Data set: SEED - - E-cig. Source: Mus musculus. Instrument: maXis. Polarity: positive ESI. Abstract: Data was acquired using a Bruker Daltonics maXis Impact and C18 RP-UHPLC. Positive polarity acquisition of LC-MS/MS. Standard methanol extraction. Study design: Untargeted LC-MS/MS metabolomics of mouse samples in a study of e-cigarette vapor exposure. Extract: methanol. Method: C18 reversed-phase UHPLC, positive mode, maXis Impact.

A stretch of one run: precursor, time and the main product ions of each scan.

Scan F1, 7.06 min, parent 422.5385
(98.9743, 17.21)|(100.9913, 8.45)|(112.9908, 10.66)|(130.9987, 100.00)|(149.0101, 56.30)|(167.0205, 9.92)|(205.0473, 8.13)|(311.9370, 8.23)|(331.9542, 10.35)|(415.9759, 13.94)

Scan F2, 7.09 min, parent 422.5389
(82.9790, 6.59)|(98.9735, 12.74)|(100.9893, 6.08)|(112.9892, 13.04)|(131.0002, 100.00)|(149.0119, 27.47)|(151.0075, 6.67)|(167.0192, 9.08)|(223.0473, 6.08)|(377.0149, 6.30)

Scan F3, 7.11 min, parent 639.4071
(639.4052, 100.00)

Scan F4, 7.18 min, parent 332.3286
(91.0536, 39.84)|(130.9994, 10.76)|(240.2673, 100.00)|(241.2690, 15.66)|(332.3301, 83.35)

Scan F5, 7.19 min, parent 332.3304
(91.0530, 76.37)|(92.0555, 5.32)|(240.2665, 100.00)|(241.2695, 23.08)|(332.3310, 87.60)

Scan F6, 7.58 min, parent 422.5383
(131.0001, 100.00)|(149.0105, 44.02)|(288.4842, 21.88)|(289.4772, 14.67)|(290.4754, 11.36)|(297.4892, 18.57)|(298.4869, 13.82)|(309.4819, 15.97)|(376.5126, 13.53)|(377.0148, 13.95)

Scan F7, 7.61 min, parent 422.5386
(131.0000, 100.00)|(149.0115, 32.50)|(167.0186, 8.95)|(393.9703, 13.26)

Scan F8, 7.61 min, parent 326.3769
(184.2041, 7.40)|(186.2202, 13.20)|(326.3773, 100.00)

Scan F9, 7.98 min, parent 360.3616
(91.0528, 63.72)|(92.0552, 7.46)|(268.2993, 92.87)|(269.2984, 19.59)|(360.3608, 100.00)

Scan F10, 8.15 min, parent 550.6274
(550.6293, 100.00)

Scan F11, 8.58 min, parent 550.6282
(298.3464, 2.78)|(548.6153, 2.43)|(550.6291, 100.00)

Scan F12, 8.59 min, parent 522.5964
(522.5978, 100.00)
